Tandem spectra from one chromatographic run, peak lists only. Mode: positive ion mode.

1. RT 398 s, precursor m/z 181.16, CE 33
msms = {132.14: 6, 133.06: 69, 134.10: 100, 135.05: 25, 148.81: 11, 160.83: 3, 162.01: 6, 163.01: 43, 163.98: 4}

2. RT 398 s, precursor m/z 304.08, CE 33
msms = {199.10: 23, 272.11: 3, 285.46: 3, 286.33: 19, 287.00: 100}

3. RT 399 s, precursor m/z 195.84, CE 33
msms = {163.19: 6, 163.99: 100, 181.81: 3}

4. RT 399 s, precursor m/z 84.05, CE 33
msms = {83.82: 100}

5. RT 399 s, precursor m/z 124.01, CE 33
msms = {67.99: 5, 94.95: 4, 106.05: 5, 107.00: 100, 123.93: 73}

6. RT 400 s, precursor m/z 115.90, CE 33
msms = {83.79: 100, 86.79: 4, 87.85: 2, 96.79: 12, 97.98: 3, 98.96: 2, 115.95: 82}

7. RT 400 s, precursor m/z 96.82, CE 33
msms = {95.92: 40, 96.88: 100}

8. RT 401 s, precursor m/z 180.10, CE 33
msms = {123.10: 3, 131.98: 15, 132.90: 82, 133.97: 87, 135.05: 23, 145.00: 2, 146.99: 6, 148.07: 3, 151.06: 5, 152.05: 3, 160.35: 2, 161.00: 8, 162.01: 14, 163.05: 100, 180.07: 3}

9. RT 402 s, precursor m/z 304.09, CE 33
msms = {199.04: 17, 285.50: 3, 286.89: 100}

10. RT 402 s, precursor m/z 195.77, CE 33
msms = {163.16: 10, 164.00: 100, 177.09: 3, 181.79: 5}

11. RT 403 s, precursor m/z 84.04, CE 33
msms = {74.03: 1, 83.86: 100}

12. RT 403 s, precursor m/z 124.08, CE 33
msms = {67.82: 5, 94.98: 2, 107.05: 100, 123.86: 57}

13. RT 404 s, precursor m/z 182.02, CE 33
msms = {104.94: 2, 132.93: 49, 133.89: 100, 134.99: 37, 135.97: 6, 148.98: 7, 149.92: 6, 161.10: 3, 161.97: 4, 162.97: 7, 164.01: 10, 165.03: 4}

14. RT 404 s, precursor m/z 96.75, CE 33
msms = {54.92: 1, 78.95: 1, 96.80: 100}

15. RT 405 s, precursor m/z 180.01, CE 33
msms = {123.02: 3, 132.08: 18, 133.01: 69, 134.10: 46, 135.08: 13, 146.92: 6, 147.87: 3, 150.86: 7, 152.08: 3, 161.05: 9, 162.05: 16, 162.98: 100}

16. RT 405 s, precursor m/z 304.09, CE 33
msms = {199.05: 23, 285.31: 3, 286.37: 19, 286.98: 100}

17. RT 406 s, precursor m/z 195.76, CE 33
msms = {163.28: 19, 163.99: 100, 177.10: 4, 178.04: 4, 179.12: 2, 181.62: 6}

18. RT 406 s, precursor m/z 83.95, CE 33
msms = {83.88: 100}

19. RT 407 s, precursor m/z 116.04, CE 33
msms = {70.00: 2, 83.78: 100, 86.78: 5, 87.88: 2, 96.92: 14, 97.91: 3, 98.95: 2, 116.00: 68}

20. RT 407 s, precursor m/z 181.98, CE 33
msms = {133.03: 48, 134.03: 100, 135.04: 37, 136.14: 5, 148.90: 6, 149.85: 3, 161.91: 3, 163.00: 6, 164.02: 9, 165.03: 4}

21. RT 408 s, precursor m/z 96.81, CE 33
msms = {78.87: 2, 96.87: 100}

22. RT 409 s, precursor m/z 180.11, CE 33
msms = {123.13: 4, 132.00: 13, 133.02: 97, 133.95: 92, 134.96: 20, 145.02: 2, 146.87: 6, 147.97: 2, 151.10: 6, 152.15: 3, 161.08: 12, 162.12: 28, 163.06: 100, 180.03: 2}

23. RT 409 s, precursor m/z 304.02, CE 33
msms = {199.15: 25, 286.30: 18, 286.97: 100}

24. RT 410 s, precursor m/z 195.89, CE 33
msms = {163.13: 18, 163.95: 100, 177.11: 5, 178.06: 5, 179.03: 3, 181.89: 5}

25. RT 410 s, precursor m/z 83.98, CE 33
msms = {83.83: 100}

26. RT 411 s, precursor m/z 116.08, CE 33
msms = {55.87: 3, 68.95: 2, 69.94: 2, 82.92: 2, 83.86: 100, 87.00: 6, 87.89: 3, 96.83: 21, 97.88: 4, 115.97: 85}

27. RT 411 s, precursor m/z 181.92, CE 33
msms = {133.05: 47, 134.01: 100, 135.00: 41, 136.07: 5, 148.84: 5, 161.94: 3, 162.93: 6, 163.93: 9, 164.99: 3}

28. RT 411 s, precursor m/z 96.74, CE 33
msms = {78.94: 2, 96.87: 100}

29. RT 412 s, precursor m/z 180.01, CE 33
msms = {123.04: 4, 132.00: 15, 132.92: 61, 134.01: 38, 135.02: 14, 145.02: 2, 146.96: 6, 148.10: 3, 151.08: 7, 152.13: 2, 160.95: 10, 162.02: 17, 163.06: 100, 180.04: 3}

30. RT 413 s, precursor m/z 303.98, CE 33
msms = {110.99: 2, 198.58: 3, 199.26: 20, 285.43: 3, 286.86: 100}

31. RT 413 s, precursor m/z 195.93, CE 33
msms = {163.07: 31, 163.82: 100, 166.84: 2, 177.07: 10, 177.99: 11, 178.96: 7, 181.65: 7}

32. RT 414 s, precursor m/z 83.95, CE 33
msms = {83.88: 100}

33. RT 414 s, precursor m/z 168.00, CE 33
msms = {83.83: 11, 84.96: 5, 120.00: 2, 120.99: 42, 122.07: 27, 123.12: 6, 131.07: 4, 131.91: 2, 134.98: 11, 136.02: 2, 138.41: 3, 139.06: 8, 140.03: 14, 149.02: 29, 149.91: 100, 150.98: 48, 168.09: 3}

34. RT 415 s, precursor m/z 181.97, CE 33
msms = {133.02: 42, 134.03: 100, 134.97: 37, 136.05: 5, 148.80: 3, 162.04: 3, 163.06: 6, 163.99: 11, 165.15: 3}

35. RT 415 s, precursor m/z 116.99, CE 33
msms = {60.85: 6, 69.93: 4, 71.98: 2, 83.87: 100, 84.94: 13, 88.01: 5, 88.86: 2, 97.95: 4, 98.83: 12, 99.79: 6, 117.01: 30}

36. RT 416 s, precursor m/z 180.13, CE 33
msms = {123.04: 3, 131.95: 11, 132.93: 84, 133.93: 100, 135.01: 25, 146.84: 3, 151.12: 5, 151.99: 3, 160.85: 11, 161.90: 13, 163.02: 79, 180.04: 3}

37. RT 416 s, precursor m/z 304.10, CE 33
msms = {110.97: 2, 199.08: 22, 286.33: 26, 286.99: 100}

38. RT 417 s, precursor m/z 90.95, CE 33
msms = {60.96: 1, 61.89: 2, 72.84: 8, 90.79: 100}

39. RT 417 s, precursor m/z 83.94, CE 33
msms = {82.85: 2, 83.81: 100}

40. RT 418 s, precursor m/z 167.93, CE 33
msms = {83.88: 15, 84.92: 3, 107.08: 3, 120.90: 60, 121.99: 32, 122.95: 7, 125.09: 2, 130.02: 5, 131.02: 3, 132.02: 3, 135.06: 7, 135.99: 2, 138.90: 18, 139.93: 15, 149.03: 54, 149.86: 100, 151.01: 54, 167.97: 5}

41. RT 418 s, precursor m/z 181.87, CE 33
msms = {133.09: 56, 134.08: 100, 135.11: 40, 136.10: 5, 161.01: 2, 161.98: 3, 163.10: 6, 163.96: 11, 165.11: 3}

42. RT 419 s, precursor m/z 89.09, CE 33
msms = {60.85: 17, 70.98: 1, 88.93: 100}

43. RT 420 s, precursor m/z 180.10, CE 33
msms = {123.04: 4, 132.03: 10, 132.98: 85, 133.96: 88, 135.01: 23, 144.98: 3, 146.91: 4, 151.07: 4, 152.09: 4, 161.06: 13, 162.16: 27, 163.11: 100, 179.99: 4}

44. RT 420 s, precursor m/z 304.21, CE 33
msms = {199.19: 18, 285.76: 5, 286.83: 100}

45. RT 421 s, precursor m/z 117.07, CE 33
msms = {60.76: 12, 69.97: 4, 71.96: 2, 73.88: 4, 74.88: 2, 83.80: 100, 84.94: 12, 87.87: 5, 88.85: 3, 98.02: 6, 98.93: 16, 99.92: 7, 116.91: 33}

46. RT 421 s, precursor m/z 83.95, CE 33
msms = {83.07: 3, 83.89: 100}

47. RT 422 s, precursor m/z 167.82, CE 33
msms = {83.88: 21, 85.04: 7, 106.98: 3, 110.84: 2, 120.93: 70, 122.08: 32, 123.01: 5, 125.13: 5, 129.94: 3, 131.03: 5, 132.03: 3, 134.86: 6, 138.99: 21, 140.02: 12, 148.89: 49, 149.81: 100, 151.04: 46, 167.96: 5}

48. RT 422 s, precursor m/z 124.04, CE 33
msms = {67.97: 5, 78.93: 3, 94.93: 3, 106.03: 5, 106.91: 100, 123.93: 60}

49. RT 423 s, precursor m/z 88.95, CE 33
msms = {60.90: 16, 70.94: 1, 88.86: 100}

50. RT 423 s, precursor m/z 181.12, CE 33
msms = {132.02: 4, 133.00: 64, 133.98: 100, 134.97: 27, 136.07: 2, 160.95: 3, 162.14: 8, 163.06: 29, 164.15: 4}

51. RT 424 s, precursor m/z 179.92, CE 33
msms = {123.06: 5, 131.94: 18, 133.03: 55, 133.98: 37, 134.91: 9, 144.92: 2, 146.98: 3, 151.06: 9, 152.10: 4, 160.16: 2, 161.06: 14, 162.03: 19, 163.11: 100, 180.01: 3}

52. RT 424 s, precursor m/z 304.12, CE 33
msms = {110.96: 2, 198.99: 23, 286.32: 20, 286.96: 100}

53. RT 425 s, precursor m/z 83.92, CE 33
msms = {83.99: 100}

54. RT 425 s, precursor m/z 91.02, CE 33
msms = {60.76: 1, 61.91: 1, 72.82: 10, 90.88: 100}

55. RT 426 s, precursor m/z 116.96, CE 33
msms = {55.87: 2, 60.85: 12, 69.94: 3, 73.82: 3, 83.85: 100, 84.93: 12, 87.91: 5, 88.88: 2, 97.87: 6, 98.85: 15, 100.00: 7, 117.08: 48}

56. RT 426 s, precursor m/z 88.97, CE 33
msms = {60.89: 18, 88.91: 100}

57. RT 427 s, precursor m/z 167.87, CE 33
msms = {83.84: 18, 85.03: 3, 106.88: 4, 120.85: 84, 122.04: 34, 122.99: 8, 130.00: 6, 131.02: 4, 132.04: 4, 134.96: 4, 136.06: 4, 138.95: 20, 140.07: 18, 148.28: 4, 148.97: 44, 149.82: 100, 151.05: 55, 167.95: 3}

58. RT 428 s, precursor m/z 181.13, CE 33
msms = {131.99: 4, 132.91: 61, 133.94: 100, 134.99: 27, 135.96: 2, 161.05: 3, 162.09: 7, 163.04: 26, 164.04: 4}

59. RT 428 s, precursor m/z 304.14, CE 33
msms = {111.11: 2, 199.14: 22, 286.25: 27, 286.99: 100}

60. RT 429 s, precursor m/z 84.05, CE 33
msms = {82.94: 2, 83.85: 100}

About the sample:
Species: Nicotiana tabacum
Material: leaf
Strain: White Burley
Method: LC-MS positive ion mode, Thermo LTQ
Project: M-CMV infected Nicotiana tabacum
